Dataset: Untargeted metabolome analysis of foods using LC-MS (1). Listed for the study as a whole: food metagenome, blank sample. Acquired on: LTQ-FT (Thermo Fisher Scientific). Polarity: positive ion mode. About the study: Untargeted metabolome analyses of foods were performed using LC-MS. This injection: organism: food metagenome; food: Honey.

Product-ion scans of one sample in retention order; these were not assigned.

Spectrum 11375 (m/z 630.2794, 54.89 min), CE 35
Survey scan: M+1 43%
(291.127,0.07);
(436.342,0.19);
(450.284,0.35);
(466.556,0.30);
(468.421,1.00);
(480.356,0.05);
(484.241,0.21);
(539.974,0.12);
(551.581,0.04);
(564.499,0.07);
(593.270,0.08)

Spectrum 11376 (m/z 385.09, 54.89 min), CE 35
(213.120,0.09);
(223.257,0.08);
(237.017,0.06);
(259.137,0.12);
(265.104,0.23);
(277.007,0.32);
(295.149,1.00);
(296.221,0.13);
(307.017,0.11);
(325.044,0.64);
(340.049,0.08);
(349.086,0.61);
(353.301,0.05);
(367.140,1.00)

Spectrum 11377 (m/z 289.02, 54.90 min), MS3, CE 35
(173.086,0.15);
(176.968,0.16);
(210.928,0.44);
(214.273,0.24);
(228.923,0.16);
(246.195,0.25);
(253.128,0.24);
(256.243,0.10);
(261.019,0.22);
(270.991,1.00)

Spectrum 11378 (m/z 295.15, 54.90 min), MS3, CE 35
(265.012,0.48);
(273.056,0.28);
(277.044,1.00)

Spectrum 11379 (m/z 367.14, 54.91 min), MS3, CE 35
(181.216,0.06);
(204.115,0.05);
(259.039,0.07);
(277.123,0.08);
(287.519,0.05);
(305.099,0.05);
(308.281,0.06);
(313.377,0.05);
(317.455,0.06);
(325.142,0.10);
(337.043,0.17);
(338.932,0.11);
(349.141,1.00)

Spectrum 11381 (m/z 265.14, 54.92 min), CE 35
(134.995,0.07);
(151.018,0.12);
(152.978,0.07);
(162.957,0.10);
(181.104,0.12);
(185.097,0.10);
(187.157,0.11);
(190.982,0.09);
(201.092,0.24);
(205.132,0.51);
(208.985,0.74);
(219.141,0.22);
(229.126,0.29);
(247.048,1.00)

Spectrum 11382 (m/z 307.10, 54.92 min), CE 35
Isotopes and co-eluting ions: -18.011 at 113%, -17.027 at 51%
(126.944,0.14);
(144.955,1.00);
(190.914,0.10);
(208.772,0.15);
(211.039,0.09);
(225.009,0.09);
(233.235,0.12);
(240.921,0.22);
(243.080,0.15);
(261.139,0.42);
(271.099,0.51);
(287.345,0.11);
(289.292,0.96);
(298.154,0.09)

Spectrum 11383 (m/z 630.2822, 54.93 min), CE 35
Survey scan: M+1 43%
(411.293,0.14);
(450.342,0.14);
(468.255,1.00);
(479.512,0.06);
(484.357,0.14);
(526.168,0.09);
(568.653,0.04);
(613.454,0.05)

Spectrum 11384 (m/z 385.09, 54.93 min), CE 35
(259.090,0.14);
(265.102,0.04);
(276.901,0.37);
(294.885,0.48);
(325.018,0.32);
(349.069,0.35);
(367.057,1.00)

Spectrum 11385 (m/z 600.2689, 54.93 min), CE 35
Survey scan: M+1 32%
(420.291,0.08);
(429.736,0.04);
(436.297,1.00);
(437.267,0.46);
(438.312,0.57);
(439.346,0.38);
(454.383,0.53);
(455.380,0.31);
(464.279,0.06);
(481.103,0.05);
(571.020,0.05);
(583.246,0.20)

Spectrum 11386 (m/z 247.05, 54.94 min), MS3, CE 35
(94.990,0.16);
(153.034,0.28);
(163.070,0.56);
(173.394,0.13);
(175.129,0.12);
(187.246,0.17);
(201.160,0.33);
(205.193,0.67);
(211.297,0.16);
(219.131,0.40);
(229.133,1.00)

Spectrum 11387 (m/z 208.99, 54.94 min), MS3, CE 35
(94.870,0.06);
(118.968,0.56);
(120.868,0.37);
(135.028,0.16);
(147.070,0.39);
(148.986,0.35);
(163.048,0.75);
(165.132,0.08);
(172.938,0.09);
(181.064,0.57);
(191.013,1.00);
(194.150,0.04)

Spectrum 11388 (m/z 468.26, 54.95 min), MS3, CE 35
(172.011,0.13);
(177.076,0.11);
(198.252,0.18);
(204.122,0.18);
(218.264,0.12);
(234.202,0.70);
(274.208,0.21);
(275.525,0.09);
(291.130,0.10);
(292.136,1.00);
(304.428,0.16);
(317.204,0.10);
(322.069,0.88);
(451.545,0.58)

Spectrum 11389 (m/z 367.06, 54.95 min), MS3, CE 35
(146.214,0.04);
(253.271,0.10);
(276.847,0.07);
(307.092,0.17);
(318.856,0.10);
(321.376,0.10);
(330.654,0.23);
(331.302,0.18);
(337.143,0.12);
(349.058,1.00)

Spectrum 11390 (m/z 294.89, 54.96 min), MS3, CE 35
(264.816,0.21);
(276.831,0.60);
(285.901,1.00)

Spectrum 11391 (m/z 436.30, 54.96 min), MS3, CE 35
(146.758,0.71);
(162.862,0.79);
(204.096,1.00);
(217.239,0.96);
(219.043,0.50);
(220.027,0.38);
(232.965,0.61);
(274.303,0.64);
(275.217,0.46);
(290.805,0.32);
(291.586,0.55);
(292.389,0.09)

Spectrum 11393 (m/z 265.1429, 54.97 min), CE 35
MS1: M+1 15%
(150.984,0.11);
(153.087,0.10);
(163.066,0.17);
(177.123,0.07);
(181.057,0.16);
(185.026,0.08);
(187.093,0.12);
(191.092,0.08);
(201.110,0.27);
(205.015,0.62);
(209.051,0.89);
(219.193,0.17);
(229.083,0.44);
(247.142,1.00)

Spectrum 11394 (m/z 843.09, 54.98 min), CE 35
(287.346,0.21);
(376.950,0.47);
(611.288,0.21);
(614.263,0.17);
(715.931,1.00);
(742.829,0.25);
(760.383,0.25);
(778.941,0.15);
(798.419,0.11);
(799.387,0.46);
(805.116,0.41);
(824.549,0.20)

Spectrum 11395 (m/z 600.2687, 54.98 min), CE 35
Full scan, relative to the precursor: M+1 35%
(364.170,0.05);
(383.172,0.07);
(421.399,0.15);
(436.381,1.00);
(437.401,0.83);
(438.281,0.73);
(439.138,0.33);
(454.379,0.65);
(455.358,0.53);
(481.252,0.10);
(511.177,0.08);
(555.373,0.05);
(563.150,0.06);
(583.337,0.13)

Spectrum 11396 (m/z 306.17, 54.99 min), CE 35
(145.022,0.05);
(180.222,0.09);
(199.944,0.06);
(231.960,0.05);
(234.236,0.04);
(243.129,0.06);
(246.039,0.23);
(249.978,0.05);
(264.329,0.10);
(265.030,0.06);
(270.867,0.18);
(277.943,0.11);
(288.193,1.00);
(289.103,0.33)

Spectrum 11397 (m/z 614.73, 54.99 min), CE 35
(228.092,0.45);
(385.956,0.31);
(409.138,0.38);
(437.289,0.55);
(443.310,0.33);
(468.174,0.32);
(478.235,0.40);
(506.786,0.33);
(554.096,0.31);
(556.518,0.62);
(568.190,0.47);
(579.045,1.00);
(597.209,0.80);
(600.630,0.47)

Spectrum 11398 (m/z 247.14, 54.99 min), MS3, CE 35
(120.868,0.06);
(125.080,0.10);
(153.027,0.08);
(163.037,0.15);
(165.092,0.09);
(173.054,0.07);
(187.134,0.27);
(191.323,0.06);
(201.103,0.26);
(203.041,0.08);
(205.155,0.46);
(211.063,0.11);
(219.242,0.05);
(229.107,1.00)

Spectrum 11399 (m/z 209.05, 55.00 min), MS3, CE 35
(105.057,0.04);
(119.028,0.22);
(121.031,0.32);
(135.154,0.05);
(144.972,0.04);
(146.935,0.25);
(148.972,0.42);
(162.960,0.45);
(165.013,0.05);
(173.014,0.09);
(180.992,0.19);
(190.971,1.00)

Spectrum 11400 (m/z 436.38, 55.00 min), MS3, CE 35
(136.970,0.08);
(146.741,0.07);
(162.891,0.06);
(176.134,0.17);
(203.048,0.62);
(204.078,1.00);
(217.030,0.38);
(218.195,0.20);
(219.359,0.30);
(220.193,0.12);
(221.081,0.35);
(233.273,0.42);
(275.331,0.22);
(291.367,0.37)

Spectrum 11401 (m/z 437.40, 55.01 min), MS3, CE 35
(145.757,0.05);
(146.999,0.08);
(172.154,0.07);
(204.125,1.00);
(217.217,0.04);
(218.056,0.20);
(219.903,0.09);
(221.257,0.05);
(233.080,0.10);
(274.240,0.08);
(276.071,0.10);
(292.274,0.38);
(421.303,0.35)

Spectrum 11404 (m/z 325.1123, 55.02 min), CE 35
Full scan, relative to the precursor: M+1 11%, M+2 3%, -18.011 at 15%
(144.847,0.05);
(162.868,0.09);
(252.885,0.07);
(259.133,0.05);
(268.130,0.69);
(269.181,0.39);
(271.019,0.23);
(288.907,1.00);
(307.067,0.27)

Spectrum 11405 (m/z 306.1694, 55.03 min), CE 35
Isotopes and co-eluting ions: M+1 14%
(126.827,0.12);
(143.923,0.15);
(161.039,0.07);
(179.910,0.16);
(224.161,0.12);
(225.265,0.07);
(228.093,0.10);
(240.791,0.10);
(253.021,0.09);
(258.035,0.13);
(271.159,0.30);
(288.041,1.00);
(288.965,0.71);
(297.250,0.31)

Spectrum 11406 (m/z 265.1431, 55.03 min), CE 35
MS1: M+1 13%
(151.020,0.11);
(164.080,0.10);
(178.006,0.15);
(181.084,0.12);
(182.093,0.15);
(188.055,0.15);
(202.199,0.31);
(205.072,0.12);
(206.060,0.42);
(209.133,0.27);
(210.099,0.55);
(219.988,0.25);
(230.030,0.68);
(248.096,1.00)

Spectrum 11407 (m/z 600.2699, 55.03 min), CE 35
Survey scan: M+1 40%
(420.377,0.17);
(421.407,0.20);
(436.426,0.69);
(437.363,1.00);
(438.265,0.47);
(439.331,0.72);
(440.320,0.05);
(454.273,0.47);
(455.345,0.37);
(465.427,0.04);
(565.112,0.07);
(577.729,0.08);
(583.304,0.08);
(584.378,0.04)

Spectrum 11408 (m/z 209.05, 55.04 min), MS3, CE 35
(119.124,0.39);
(121.025,0.31);
(127.088,0.04);
(135.127,0.11);
(144.843,0.05);
(146.962,0.38);
(149.086,0.55);
(163.109,0.54);
(164.855,0.07);
(173.060,0.13);
(181.012,0.48);
(191.061,1.00)

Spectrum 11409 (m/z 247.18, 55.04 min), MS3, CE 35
(134.848,0.06);
(146.983,0.06);
(150.990,0.07);
(153.104,0.08);
(159.031,0.05);
(162.924,0.21);
(177.102,0.04);
(187.139,0.10);
(188.868,0.05);
(201.085,0.29);
(203.521,0.04);
(205.191,0.28);
(218.881,0.08);
(229.083,1.00)

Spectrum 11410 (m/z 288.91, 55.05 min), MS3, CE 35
(253.246,1.00);
(271.187,0.23);
(285.297,0.38)

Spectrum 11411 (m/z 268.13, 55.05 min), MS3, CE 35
(166.256,0.05);
(212.002,1.00)

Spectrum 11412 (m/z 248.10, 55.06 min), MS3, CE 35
(98.027,0.07);
(107.119,0.10);
(124.901,0.11);
(145.883,0.13);
(153.923,0.14);
(164.101,0.10);
(174.107,0.07);
(178.008,0.15);
(188.039,0.41);
(202.263,0.21);
(205.904,0.70);
(212.219,0.08);
(219.982,0.14);
(230.205,1.00)

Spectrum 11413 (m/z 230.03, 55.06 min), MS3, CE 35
(123.022,0.08);
(130.905,0.15);
(145.978,0.10);
(159.140,0.12);
(173.290,0.11);
(174.177,0.41);
(186.075,0.17);
(187.201,0.15);
(188.069,0.20);
(202.141,1.00);
(215.181,0.26)

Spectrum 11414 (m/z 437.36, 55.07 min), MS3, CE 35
(147.018,0.23);
(203.933,1.00);
(204.982,0.10);
(216.017,0.06);
(217.389,0.20);
(220.766,0.23);
(234.055,0.26);
(274.388,0.23);
(275.235,0.22);
(276.083,0.05);
(292.405,0.80);
(317.358,0.17);
(420.275,0.34);
(421.215,0.37)

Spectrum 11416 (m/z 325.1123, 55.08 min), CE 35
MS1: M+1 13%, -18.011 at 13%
(145.016,0.10);
(162.826,0.09);
(199.040,0.06);
(247.008,0.05);
(258.708,0.15);
(268.217,0.46);
(269.287,0.27);
(270.996,0.16);
(288.822,1.00);
(306.969,0.23)

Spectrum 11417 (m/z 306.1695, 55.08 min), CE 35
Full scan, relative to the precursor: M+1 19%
(127.043,0.11);
(180.006,0.31);
(188.848,0.10);
(189.826,0.12);
(197.079,0.11);
(216.251,0.15);
(260.222,0.10);
(264.948,0.40);
(270.812,0.88);
(275.196,0.11);
(278.041,0.28);
(288.130,1.00);
(288.945,0.92);
(292.215,0.34)

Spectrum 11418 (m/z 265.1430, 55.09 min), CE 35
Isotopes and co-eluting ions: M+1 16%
(164.071,0.15);
(174.070,0.10);
(178.217,0.10);
(180.948,0.13);
(182.097,0.13);
(186.228,0.10);
(188.177,0.23);
(202.122,0.31);
(205.993,1.00);
(208.911,0.45);
(210.035,0.79);
(220.113,0.24);
(230.145,0.40);
(248.104,0.97)

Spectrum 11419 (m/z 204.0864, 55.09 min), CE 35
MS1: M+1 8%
(95.960,0.18);
(114.012,0.65);
(126.032,0.19);
(137.974,0.28);
(144.036,0.14);
(149.994,0.08);
(155.949,0.21);
(167.995,1.00);
(186.054,0.36)

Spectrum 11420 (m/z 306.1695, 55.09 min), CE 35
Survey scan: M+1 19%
(144.906,0.37);
(181.083,0.06);
(216.950,0.05);
(229.128,0.08);
(234.906,0.12);
(242.832,0.09);
(246.931,0.11);
(252.802,0.05);
(261.058,0.13);
(265.209,0.06);
(271.049,0.32);
(275.265,0.04);
(289.086,1.00);
(292.307,0.06)

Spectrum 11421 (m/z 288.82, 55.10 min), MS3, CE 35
(271.184,1.00)

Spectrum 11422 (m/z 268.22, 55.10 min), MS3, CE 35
(212.033,1.00);
(213.119,0.06);
(252.248,0.08)

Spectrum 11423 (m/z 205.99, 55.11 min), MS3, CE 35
(108.955,0.05);
(160.141,0.07);
(162.111,0.07);
(177.335,0.16);
(178.210,1.00);
(188.152,0.45)

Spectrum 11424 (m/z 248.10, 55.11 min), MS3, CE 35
(152.986,0.05);
(154.106,0.11);
(163.134,0.06);
(164.129,0.20);
(173.887,0.13);
(187.191,0.07);
(188.151,0.26);
(202.137,0.33);
(204.929,0.07);
(206.065,0.27);
(212.079,0.10);
(220.202,0.12);
(230.215,1.00)

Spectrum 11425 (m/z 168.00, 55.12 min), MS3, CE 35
(98.177,0.14);
(108.085,0.06);
(109.983,0.60);
(126.043,0.77);
(137.905,0.82);
(140.134,0.11);
(150.010,1.00)

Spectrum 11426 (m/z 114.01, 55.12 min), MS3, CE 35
(95.950,1.00)

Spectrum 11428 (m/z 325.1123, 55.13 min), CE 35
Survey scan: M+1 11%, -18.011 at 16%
(126.926,0.06);
(144.883,0.05);
(162.942,0.10);
(252.972,0.09);
(259.124,0.08);
(268.128,0.67);
(269.295,0.43);
(270.959,0.31);
(288.793,1.00);
(306.723,0.06);
(307.341,0.24)

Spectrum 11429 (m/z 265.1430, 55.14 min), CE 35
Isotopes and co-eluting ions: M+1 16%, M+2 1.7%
(152.084,0.10);
(164.003,0.11);
(174.201,0.07);
(178.146,0.07);
(182.071,0.14);
(188.100,0.14);
(192.104,0.11);
(206.118,0.44);
(209.026,0.25);
(210.066,0.64);
(212.149,0.08);
(220.149,0.16);
(230.208,0.37);
(248.130,1.00)

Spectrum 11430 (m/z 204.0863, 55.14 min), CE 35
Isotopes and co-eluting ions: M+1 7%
(95.958,0.18);
(113.926,0.83);
(125.941,0.23);
(138.003,0.34);
(144.016,0.15);
(150.026,0.08);
(156.060,0.20);
(167.981,1.00);
(186.006,0.40)

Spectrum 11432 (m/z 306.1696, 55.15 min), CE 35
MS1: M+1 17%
(145.048,0.35);
(217.153,0.06);
(229.127,0.04);
(241.157,0.07);
(247.167,0.05);
(252.846,0.05);
(261.101,0.31);
(263.225,0.07);
(265.208,0.06);
(266.111,0.07);
(271.136,0.46);
(289.111,1.00);
(289.987,0.07);
(292.203,0.06)

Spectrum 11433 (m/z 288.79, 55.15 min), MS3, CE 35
(152.935,0.14);
(191.452,1.00);
(192.865,0.59);
(217.126,0.27);
(222.945,0.16);
(271.188,0.40)

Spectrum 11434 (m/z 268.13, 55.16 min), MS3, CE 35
(212.134,1.00);
(252.177,0.07)

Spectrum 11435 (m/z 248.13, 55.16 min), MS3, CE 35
(125.901,0.10);
(149.084,0.10);
(154.144,0.13);
(162.845,0.08);
(164.073,0.47);
(174.134,0.11);
(186.200,0.13);
(188.150,0.34);
(202.201,0.16);
(205.150,0.29);
(206.127,0.66);
(212.118,0.25);
(220.195,0.18);
(230.173,1.00)

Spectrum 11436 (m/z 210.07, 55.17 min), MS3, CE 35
(96.876,0.06);
(105.922,0.08);
(120.021,0.22);
(121.057,0.23);
(122.105,0.50);
(136.039,0.11);
(146.088,0.06);
(147.082,0.12);
(147.901,0.10);
(149.018,0.10);
(149.994,0.41);
(163.977,0.80);
(182.114,0.73);
(191.938,1.00)

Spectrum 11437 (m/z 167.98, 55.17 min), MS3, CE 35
(109.943,1.00);
(121.961,0.08);
(123.829,0.07);
(126.045,0.60);
(126.869,0.10);
(137.924,0.20);
(149.979,0.67)

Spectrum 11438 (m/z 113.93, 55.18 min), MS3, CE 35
(95.959,1.00)

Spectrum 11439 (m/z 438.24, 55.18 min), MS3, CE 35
(204.040,1.00);
(274.407,0.10);
(292.287,0.45);
(317.013,0.13)

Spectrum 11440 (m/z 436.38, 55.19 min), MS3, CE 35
(203.153,0.52);
(204.005,0.79);
(217.032,0.88);
(219.131,0.18);
(220.183,1.00);
(233.197,0.77);
(234.259,0.52);
(274.345,0.47);
(275.609,0.53);
(290.220,0.20);
(291.145,0.53)

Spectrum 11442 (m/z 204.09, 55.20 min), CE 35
(95.979,0.21);
(113.886,0.68);
(125.976,0.23);
(137.912,0.30);
(144.059,0.14);
(150.044,0.07);
(156.038,0.23);
(162.125,0.04);
(167.890,1.00);
(186.089,0.33)

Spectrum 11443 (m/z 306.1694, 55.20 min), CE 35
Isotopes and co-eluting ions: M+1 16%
(126.868,0.06);
(145.017,0.40);
(233.173,0.06);
(242.936,0.10);
(246.999,0.06);
(261.114,0.30);
(263.049,0.09);
(265.272,0.06);
(271.042,0.25);
(279.058,0.09);
(289.046,1.00);
(289.883,0.06);
(292.085,0.19)

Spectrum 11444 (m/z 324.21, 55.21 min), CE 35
(268.133,1.00)

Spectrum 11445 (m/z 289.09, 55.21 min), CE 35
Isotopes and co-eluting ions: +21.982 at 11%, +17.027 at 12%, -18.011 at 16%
(126.961,0.47);
(208.160,0.05);
(217.060,0.09);
(222.894,0.07);
(229.123,0.07);
(242.251,0.14);
(243.164,0.18);
(247.293,0.06);
(253.030,0.41);
(260.915,0.11);
(270.066,0.17);
(271.046,1.00);
(272.215,0.06);
(279.219,0.10)

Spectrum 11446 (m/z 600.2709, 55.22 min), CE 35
(420.269,0.14);
(436.370,0.66);
(438.366,1.00);
(454.450,0.34);
(582.389,0.13)

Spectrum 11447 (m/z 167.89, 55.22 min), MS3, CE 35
(110.016,1.00);
(122.012,0.11);
(125.953,0.69);
(126.986,0.05);
(138.071,0.19);
(140.150,0.05);
(149.962,0.58)

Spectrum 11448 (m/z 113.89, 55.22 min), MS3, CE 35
(95.918,1.00)

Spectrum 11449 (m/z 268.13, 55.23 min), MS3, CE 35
(212.124,1.00);
(252.194,0.10)

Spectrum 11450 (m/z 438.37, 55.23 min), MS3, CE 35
(147.090,0.05);
(154.023,0.04);
(172.155,0.14);
(204.037,0.70);
(274.317,0.21);
(275.120,0.12);
(292.384,1.00);
(318.562,0.16);
(420.423,0.45);
(421.478,0.26)

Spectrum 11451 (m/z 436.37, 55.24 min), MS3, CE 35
(128.971,0.19);
(144.346,0.40);
(147.041,0.10);
(163.018,0.49);
(203.295,0.55);
(203.993,0.16);
(217.031,1.00);
(219.343,0.89);
(220.371,0.90);
(233.116,0.04);
(274.134,0.09);
(290.215,0.09);
(291.173,0.97)

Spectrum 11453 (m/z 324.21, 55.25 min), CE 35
(268.201,1.00);
(306.148,0.05)

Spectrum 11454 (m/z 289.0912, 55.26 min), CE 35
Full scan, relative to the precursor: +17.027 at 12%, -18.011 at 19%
(127.053,0.44);
(144.953,0.08);
(200.075,0.10);
(201.164,0.12);
(215.121,0.18);
(223.129,0.08);
(243.184,0.09);
(246.867,0.06);
(248.158,0.11);
(253.096,0.23);
(257.001,0.20);
(259.214,0.10);
(270.986,1.00);
(271.873,0.07)

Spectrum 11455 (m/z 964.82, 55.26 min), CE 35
(324.140,0.29);
(373.892,0.22);
(441.446,0.45);
(586.222,0.21);
(698.414,0.60);
(742.858,1.00);
(764.407,0.33);
(769.033,0.88);
(786.855,0.70);
(802.564,0.38);
(907.974,0.70);
(935.924,0.26);
(946.479,0.52);
(947.503,0.57)

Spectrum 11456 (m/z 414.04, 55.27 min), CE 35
(235.198,0.08);
(250.945,0.07);
(269.288,0.09);
(270.192,0.06);
(282.222,0.07);
(294.149,0.15);
(315.770,0.11);
(319.379,0.08);
(324.092,1.00);
(325.323,0.08);
(353.353,0.08);
(373.271,0.07);
(395.378,0.91);
(396.252,0.31)

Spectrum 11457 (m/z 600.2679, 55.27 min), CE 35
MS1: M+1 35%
(420.441,0.12);
(436.332,0.31);
(438.425,1.00);
(454.404,0.40);
(464.291,0.04)

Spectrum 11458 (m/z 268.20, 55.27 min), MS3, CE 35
(212.036,1.00);
(252.171,0.07)

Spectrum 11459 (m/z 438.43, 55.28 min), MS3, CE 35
(146.942,0.16);
(204.094,1.00);
(235.307,0.15);
(274.210,0.16);
(275.141,0.11);
(292.260,0.31);
(318.395,0.15);
(420.226,0.10);
(421.516,0.66)

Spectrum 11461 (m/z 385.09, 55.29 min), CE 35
(249.915,0.05);
(259.033,0.16);
(264.948,0.14);
(276.975,0.63);
(295.011,0.92);
(297.221,0.07);
(306.793,0.06);
(325.064,0.71);
(331.206,0.04);
(337.242,0.05);
(348.963,0.61);
(367.224,1.00)

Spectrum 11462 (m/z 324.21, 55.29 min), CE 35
(268.154,1.00)

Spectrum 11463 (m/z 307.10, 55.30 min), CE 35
(126.923,0.07);
(144.994,0.34);
(183.210,0.08);
(208.993,0.07);
(211.039,0.08);
(224.977,0.06);
(241.158,0.10);
(253.205,0.06);
(261.256,0.16);
(265.972,0.07);
(271.189,0.34);
(288.973,1.00);
(292.117,0.08);
(297.684,0.07)

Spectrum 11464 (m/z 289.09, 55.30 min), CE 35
(109.025,0.05);
(126.851,0.15);
(145.037,0.09);
(167.177,0.04);
(169.086,0.07);
(199.104,0.11);
(211.001,0.05);
(222.993,0.07);
(229.101,0.06);
(235.224,0.04);
(243.304,0.14);
(253.108,0.21);
(271.104,1.00);
(280.076,0.09)

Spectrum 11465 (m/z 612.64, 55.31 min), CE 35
(280.904,0.10);
(441.241,0.30);
(467.224,0.09);
(480.281,0.18);
(492.107,0.17);
(514.417,0.12);
(537.109,0.17);
(540.779,0.09);
(549.284,0.11);
(558.947,0.15);
(594.350,1.00);
(595.192,0.39);
(603.915,0.15);
(605.711,0.18)

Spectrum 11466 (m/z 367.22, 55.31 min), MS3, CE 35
(156.821,0.07);
(277.108,0.14);
(282.878,0.04);
(301.237,0.07);
(318.785,0.09);
(331.377,0.11);
(337.044,0.46);
(349.021,1.00)

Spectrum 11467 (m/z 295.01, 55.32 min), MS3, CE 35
(140.698,0.18);
(205.015,0.41);
(276.978,1.00);
(285.893,0.18);
(287.151,0.13)

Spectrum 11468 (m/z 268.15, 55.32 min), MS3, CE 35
(212.146,1.00);
(252.217,0.04)

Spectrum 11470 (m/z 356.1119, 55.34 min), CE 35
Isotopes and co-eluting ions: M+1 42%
(132.894,0.07);
(147.052,0.05);
(160.990,0.57);
(161.981,0.43);
(162.970,0.25);
(216.020,0.05);
(314.148,0.19);
(320.124,0.34);
(326.206,0.08);
(338.135,1.00);
(339.330,0.05)

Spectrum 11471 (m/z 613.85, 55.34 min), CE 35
(221.100,0.32);
(325.178,0.48);
(433.256,0.64);
(443.968,0.33);
(448.108,0.57);
(449.514,0.27);
(483.390,1.00);
(493.188,0.32);
(501.370,0.38);
(517.389,0.41);
(551.084,0.57);
(593.216,0.36);
(595.302,0.54);
(596.100,0.24)

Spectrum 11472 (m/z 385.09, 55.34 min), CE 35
(259.029,0.09);
(264.939,0.09);
(269.202,0.05);
(277.044,0.40);
(294.927,0.85);
(297.052,0.06);
(307.054,0.05);
(325.167,0.41);
(348.892,0.31);
(367.046,1.00)

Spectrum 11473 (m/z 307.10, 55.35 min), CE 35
(144.953,0.45);
(183.203,0.07);
(217.901,0.05);
(244.212,0.04);
(258.194,0.08);
(260.041,0.06);
(261.132,0.05);
(263.284,0.08);
(264.839,0.08);
(271.039,0.37);
(272.269,0.04);
(275.832,0.11);
(288.909,1.00)

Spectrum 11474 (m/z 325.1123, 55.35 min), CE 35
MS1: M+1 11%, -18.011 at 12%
(163.902,0.09);
(168.909,0.10);
(226.018,0.21);
(232.971,0.21);
(235.991,0.67);
(258.942,0.10);
(263.063,0.08);
(269.270,0.83);
(270.215,0.59);
(272.038,0.46);
(279.748,0.07);
(289.923,1.00);
(303.884,0.14);
(308.220,0.33)

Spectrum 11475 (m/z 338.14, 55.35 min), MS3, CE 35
(105.007,0.11);
(132.974,0.04);
(161.057,1.00);
(162.041,0.54);
(163.008,0.27);
(178.005,0.13);
(276.342,0.05);
(320.261,0.49)

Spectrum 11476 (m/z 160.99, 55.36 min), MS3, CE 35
(104.909,0.11);
(133.051,1.00)
